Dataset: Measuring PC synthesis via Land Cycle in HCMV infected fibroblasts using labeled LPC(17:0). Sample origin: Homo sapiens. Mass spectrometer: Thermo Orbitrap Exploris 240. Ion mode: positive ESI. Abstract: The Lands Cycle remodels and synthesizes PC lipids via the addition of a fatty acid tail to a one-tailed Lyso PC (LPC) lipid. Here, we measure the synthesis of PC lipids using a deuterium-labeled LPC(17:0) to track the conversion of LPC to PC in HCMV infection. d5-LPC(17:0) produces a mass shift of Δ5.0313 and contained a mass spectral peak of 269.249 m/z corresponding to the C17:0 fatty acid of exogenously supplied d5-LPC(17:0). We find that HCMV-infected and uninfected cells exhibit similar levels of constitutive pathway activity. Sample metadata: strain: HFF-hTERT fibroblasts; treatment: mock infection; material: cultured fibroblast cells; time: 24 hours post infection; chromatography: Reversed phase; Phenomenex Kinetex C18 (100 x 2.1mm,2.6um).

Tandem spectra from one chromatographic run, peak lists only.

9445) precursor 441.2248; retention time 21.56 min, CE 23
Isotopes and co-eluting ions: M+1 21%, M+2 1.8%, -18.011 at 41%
228.969|1%, 441.224|100%

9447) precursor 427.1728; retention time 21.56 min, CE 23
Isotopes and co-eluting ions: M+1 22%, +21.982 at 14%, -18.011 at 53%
57.070|3%, 81.070|2%, 109.101|1%, 111.093|1%, 113.124|1%, 123.050|1%, 146.962|1%, 155.143|3%,
156.147|2%, 162.819|1%, 167.078|1%, 228.960|2%, 427.173|100%

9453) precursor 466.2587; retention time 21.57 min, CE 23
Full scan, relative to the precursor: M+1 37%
57.043|51%, 65.093|52%, 83.070|51%, 88.874|58%, 202.089|100%, 220.917|50%, 381.168|76%, 438.204|55%

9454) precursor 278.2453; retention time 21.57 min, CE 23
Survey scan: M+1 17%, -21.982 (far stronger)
68.842|11%, 104.666|10%, 141.776|10%, 148.634|11%, 152.205|11%, 202.066|21%, 236.412|11%, 278.245|100%

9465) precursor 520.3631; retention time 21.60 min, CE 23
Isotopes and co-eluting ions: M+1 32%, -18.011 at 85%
103.140|38%, 133.913|35%, 202.066|64%, 228.966|100%, 271.074|39%, 339.877|38%

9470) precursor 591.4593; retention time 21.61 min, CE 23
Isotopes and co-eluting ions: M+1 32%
228.969|1%, 591.458|100%

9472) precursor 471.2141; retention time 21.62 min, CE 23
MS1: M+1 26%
60.042|1%, 87.070|2%, 110.865|1%, 124.006|1%, 290.057|1%, 325.346|1%, 348.959|1%, 405.321|2%,
471.214|100%

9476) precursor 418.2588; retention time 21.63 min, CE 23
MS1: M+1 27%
165.204|35%, 174.872|37%, 201.021|32%, 219.763|34%, 228.964|100%

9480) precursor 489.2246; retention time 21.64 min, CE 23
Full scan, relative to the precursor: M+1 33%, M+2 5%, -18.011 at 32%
228.965|1%, 326.904|1%, 377.187|1%, 433.250|1%, 489.224|100%

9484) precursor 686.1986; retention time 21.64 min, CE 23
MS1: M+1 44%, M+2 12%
83.087|7%, 198.021|7%, 221.085|14%, 228.969|8%, 239.095|13%, 281.051|7%, 331.287|8%, 341.018|12%,
355.071|32%, 356.071|24%, 357.068|26%, 359.028|22%, 360.029|12%, 361.027|17%, 429.089|41%, 430.089|38%,
431.086|100%, 686.202|14%

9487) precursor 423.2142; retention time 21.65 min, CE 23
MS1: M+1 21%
89.060|1%, 133.086|1%, 228.962|1%, 363.790|2%, 381.799|1%, 423.214|100%

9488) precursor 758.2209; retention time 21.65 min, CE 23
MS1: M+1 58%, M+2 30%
149.045|16%, 167.056|5%, 202.089|7%, 221.085|23%, 225.043|13%, 228.968|9%, 239.095|19%, 281.051|49%,
285.011|5%, 295.104|9%, 299.062|100%, 341.018|14%, 355.070|40%, 359.028|31%, 415.037|51%, 429.089|54%,
503.108|48%, 758.219|13%

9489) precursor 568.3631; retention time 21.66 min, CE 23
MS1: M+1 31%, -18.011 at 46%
66.060|13%, 156.950|13%, 228.965|41%, 259.746|11%, 312.884|15%, 385.325|11%, 424.965|12%, 441.801|11%,
483.271|100%

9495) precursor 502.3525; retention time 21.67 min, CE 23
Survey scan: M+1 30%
149.045|48%, 189.135|37%, 228.970|100%, 281.052|44%, 299.062|63%, 415.035|68%, 502.355|48%

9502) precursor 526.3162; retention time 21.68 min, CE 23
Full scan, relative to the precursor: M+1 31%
101.076|8%, 107.967|16%, 133.086|10%, 140.918|8%, 202.089|15%, 216.969|7%, 327.202|15%, 353.950|7%,
379.232|8%, 441.224|100%, 490.454|8%

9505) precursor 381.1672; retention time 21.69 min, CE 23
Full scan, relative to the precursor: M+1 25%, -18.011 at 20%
228.960|1%, 381.167|100%

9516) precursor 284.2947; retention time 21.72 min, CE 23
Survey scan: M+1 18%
284.295|100%

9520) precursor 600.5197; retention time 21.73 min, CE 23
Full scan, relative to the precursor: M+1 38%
76.927|74%, 89.021|68%, 96.918|68%, 120.114|64%, 133.086|76%, 140.043|68%, 237.237|61%, 283.062|73%,
424.415|72%, 513.536|70%, 600.512|100%

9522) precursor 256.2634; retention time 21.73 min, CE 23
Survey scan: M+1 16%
256.186|1%, 256.263|100%

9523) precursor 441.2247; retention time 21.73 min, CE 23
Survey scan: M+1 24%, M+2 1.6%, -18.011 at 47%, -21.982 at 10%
228.966|1%, 441.224|100%

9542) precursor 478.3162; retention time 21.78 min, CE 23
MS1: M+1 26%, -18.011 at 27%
81.006|16%, 81.038|16%, 101.035|18%, 167.147|16%, 202.078|100%, 228.959|22%, 228.971|36%, 254.000|24%,
304.872|15%, 337.962|20%, 434.690|19%

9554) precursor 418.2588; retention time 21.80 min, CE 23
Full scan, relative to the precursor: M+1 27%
129.947|34%, 151.926|40%, 191.770|40%, 228.131|38%, 228.960|91%, 244.947|44%, 269.007|38%, 418.258|100%

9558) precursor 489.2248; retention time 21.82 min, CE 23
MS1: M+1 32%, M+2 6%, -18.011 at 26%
228.968|1%, 377.187|1%, 400.983|1%, 433.252|2%, 489.224|100%

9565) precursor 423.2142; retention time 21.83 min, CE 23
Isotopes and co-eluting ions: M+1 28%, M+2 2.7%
56.034|1%, 89.060|1%, 133.086|1%, 228.969|2%, 363.789|1%, 381.800|1%, 423.214|100%

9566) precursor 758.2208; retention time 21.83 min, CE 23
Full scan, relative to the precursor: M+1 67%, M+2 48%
149.045|12%, 159.943|5%, 167.056|6%, 184.074|8%, 221.085|22%, 225.044|10%, 239.095|15%, 281.051|43%,
295.104|10%, 299.061|100%, 341.018|17%, 355.044|6%, 355.070|48%, 359.028|35%, 415.036|41%, 429.089|63%,
503.107|51%, 758.223|8%

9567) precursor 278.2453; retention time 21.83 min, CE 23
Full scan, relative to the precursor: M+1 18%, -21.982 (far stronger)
51.035|10%, 60.916|10%, 77.945|9%, 103.851|8%, 121.863|8%, 174.171|9%, 194.112|9%, 228.965|17%,
254.289|9%, 278.245|100%

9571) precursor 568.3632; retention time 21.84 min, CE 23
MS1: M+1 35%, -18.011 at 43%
162.816|43%, 228.960|60%, 228.972|48%, 281.198|49%, 305.195|48%, 325.297|46%, 378.438|52%, 384.301|52%,
483.273|100%, 495.304|47%

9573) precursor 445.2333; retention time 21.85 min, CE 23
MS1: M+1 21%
50.946|1%, 81.926|1%, 148.907|1%, 228.967|2%, 359.029|1%, 378.202|1%, 389.807|3%, 407.817|2%,
411.339|1%, 425.827|2%, 445.233|100%

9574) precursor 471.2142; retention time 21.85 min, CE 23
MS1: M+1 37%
85.881|2%, 114.074|2%, 155.202|2%, 202.066|3%, 236.730|2%, 237.133|3%, 405.320|4%, 431.455|2%,
471.214|100%

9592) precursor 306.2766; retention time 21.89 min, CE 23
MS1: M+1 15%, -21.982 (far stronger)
50.539|7%, 54.569|7%, 70.076|6%, 74.073|7%, 119.179|8%, 124.732|6%, 126.218|8%, 133.603|7%,
152.533|6%, 166.765|7%, 271.406|7%, 306.276|100%

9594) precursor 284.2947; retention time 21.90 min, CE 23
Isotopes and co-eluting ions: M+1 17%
284.294|100%

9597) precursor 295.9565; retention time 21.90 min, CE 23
90.977|100%, 154.914|97%, 178.206|88%, 182.081|86%, 216.033|86%

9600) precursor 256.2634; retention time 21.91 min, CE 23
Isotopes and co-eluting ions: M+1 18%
256.263|100%

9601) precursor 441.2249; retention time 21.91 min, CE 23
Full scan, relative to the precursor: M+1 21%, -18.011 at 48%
228.966|1%, 441.224|100%

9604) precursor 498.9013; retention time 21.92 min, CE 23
133.086|10%, 164.827|7%, 164.867|6%, 221.103|10%, 226.952|29%, 239.113|10%, 280.106|6%, 327.202|10%,
359.884|7%, 391.306|16%, 457.389|26%, 475.400|100%, 481.376|15%

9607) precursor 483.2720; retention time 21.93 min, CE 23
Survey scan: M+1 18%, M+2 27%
58.968|1%, 90.118|1%, 95.854|1%, 178.227|1%, 228.961|2%, 483.271|100%

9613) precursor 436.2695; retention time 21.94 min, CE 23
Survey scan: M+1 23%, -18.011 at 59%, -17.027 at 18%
68.011|56%, 70.975|70%, 130.858|59%, 175.048|73%, 198.210|54%, 210.988|53%, 228.961|100%, 228.975|69%,
272.153|68%, 346.671|56%, 362.977|52%, 422.008|63%

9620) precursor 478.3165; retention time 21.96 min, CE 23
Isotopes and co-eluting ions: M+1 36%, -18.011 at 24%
54.725|29%, 64.790|34%, 87.025|35%, 228.966|100%, 270.411|29%

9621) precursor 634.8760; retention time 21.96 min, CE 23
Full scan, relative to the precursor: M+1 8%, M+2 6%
133.086|40%, 148.023|25%, 152.154|26%, 158.964|36%, 212.100|30%, 226.952|100%, 228.964|87%, 321.818|32%,
344.426|32%

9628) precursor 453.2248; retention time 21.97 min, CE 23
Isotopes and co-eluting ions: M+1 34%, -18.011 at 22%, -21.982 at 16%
52.077|3%, 81.070|5%, 112.114|3%, 117.036|3%, 148.974|3%, 155.143|4%, 202.066|5%, 453.224|100%

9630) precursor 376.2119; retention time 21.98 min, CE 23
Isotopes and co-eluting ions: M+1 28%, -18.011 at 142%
111.943|11%, 152.918|8%, 170.856|9%, 228.964|15%, 376.212|100%

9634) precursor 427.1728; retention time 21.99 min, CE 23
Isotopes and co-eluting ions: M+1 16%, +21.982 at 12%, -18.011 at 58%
63.907|2%, 71.898|2%, 88.076|2%, 116.848|2%, 133.912|3%, 145.936|2%, 200.166|2%, 202.066|4%,
228.968|2%, 263.772|2%, 286.964|2%, 297.249|2%, 371.371|2%, 381.867|2%, 427.173|100%

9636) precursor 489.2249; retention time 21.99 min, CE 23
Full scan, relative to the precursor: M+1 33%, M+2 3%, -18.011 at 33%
59.046|1%, 125.104|1%, 129.884|1%, 130.887|1%, 176.079|1%, 213.833|1%, 219.067|1%, 226.951|1%,
228.967|1%, 302.903|1%, 391.286|1%, 400.980|1%, 489.224|100%

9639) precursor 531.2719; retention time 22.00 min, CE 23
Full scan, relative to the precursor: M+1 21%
143.848|2%, 228.964|5%, 504.210|3%, 531.272|100%

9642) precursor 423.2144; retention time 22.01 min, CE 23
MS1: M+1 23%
100.942|1%, 107.044|1%, 202.066|1%, 205.941|1%, 228.963|3%, 250.018|1%, 423.214|100%

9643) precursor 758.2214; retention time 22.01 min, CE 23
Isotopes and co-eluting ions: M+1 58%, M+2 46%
149.045|11%, 167.056|7%, 184.074|5%, 202.089|8%, 221.085|16%, 225.043|12%, 239.095|14%, 281.051|46%,
295.103|12%, 299.062|100%, 299.084|5%, 341.019|10%, 355.044|7%, 355.070|49%, 359.029|37%, 415.037|48%,
429.088|63%, 503.108|61%

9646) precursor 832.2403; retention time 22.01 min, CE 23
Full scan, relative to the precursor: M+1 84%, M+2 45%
198.897|6%, 202.078|31%, 203.083|7%, 215.753|6%, 221.085|10%, 225.001|6%, 226.952|8%, 239.096|15%,
281.052|13%, 299.062|24%, 355.070|100%, 355.095|7%, 359.030|7%, 410.701|6%, 415.037|11%, 429.090|12%,
503.105|7%, 576.085|6%

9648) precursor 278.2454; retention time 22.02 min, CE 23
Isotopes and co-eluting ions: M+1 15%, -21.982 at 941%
157.988|10%, 169.844|10%, 202.078|55%, 228.959|13%, 228.971|12%, 278.245|100%

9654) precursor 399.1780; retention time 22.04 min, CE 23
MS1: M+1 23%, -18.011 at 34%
134.118|1%, 202.078|2%, 228.967|1%, 399.177|100%

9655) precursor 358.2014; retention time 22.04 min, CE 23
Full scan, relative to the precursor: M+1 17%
167.941|19%, 202.078|100%, 228.966|38%, 316.765|24%, 358.201|39%

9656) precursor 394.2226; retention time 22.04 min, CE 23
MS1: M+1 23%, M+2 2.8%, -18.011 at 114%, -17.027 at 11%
59.077|16%, 69.022|15%, 202.077|100%, 228.963|29%, 261.131|17%, 264.101|17%, 311.972|17%, 324.815|16%,
387.170|19%

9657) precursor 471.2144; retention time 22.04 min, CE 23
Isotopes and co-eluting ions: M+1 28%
123.832|2%, 202.078|13%, 228.964|7%, 264.255|2%, 405.320|3%, 421.942|2%, 425.824|2%, 438.107|3%,
439.651|2%, 471.214|100%

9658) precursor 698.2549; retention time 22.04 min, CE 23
89.060|20%, 202.078|100%, 228.962|17%, 239.096|19%, 295.103|21%, 326.683|15%, 520.563|17%

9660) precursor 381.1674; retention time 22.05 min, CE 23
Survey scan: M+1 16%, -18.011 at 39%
55.946|1%, 56.964|1%, 193.104|1%, 202.077|5%, 203.081|1%, 228.961|1%, 236.114|1%, 326.303|1%,
381.167|100%

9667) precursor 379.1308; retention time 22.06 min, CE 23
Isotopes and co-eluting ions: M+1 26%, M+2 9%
96.115|72%, 151.176|72%, 228.962|100%, 318.333|83%, 320.400|71%

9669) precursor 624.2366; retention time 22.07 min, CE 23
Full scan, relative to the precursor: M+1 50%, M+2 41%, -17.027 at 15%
91.947|46%, 176.959|57%, 195.248|44%, 228.968|100%, 261.076|46%, 528.082|51%

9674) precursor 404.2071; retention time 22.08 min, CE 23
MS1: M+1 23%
72.949|77%, 100.021|71%, 123.069|67%, 184.034|70%, 233.813|81%, 332.810|100%

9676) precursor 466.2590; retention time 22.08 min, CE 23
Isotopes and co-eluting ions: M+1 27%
90.977|97%, 139.164|87%, 166.048|100%, 221.759|83%, 266.756|86%, 328.144|83%

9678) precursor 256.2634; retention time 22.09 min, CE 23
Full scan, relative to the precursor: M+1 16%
256.186|1%, 256.263|100%

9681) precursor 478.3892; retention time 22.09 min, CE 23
104.107|39%, 148.169|43%, 183.181|47%, 228.968|100%, 336.285|48%, 369.232|41%
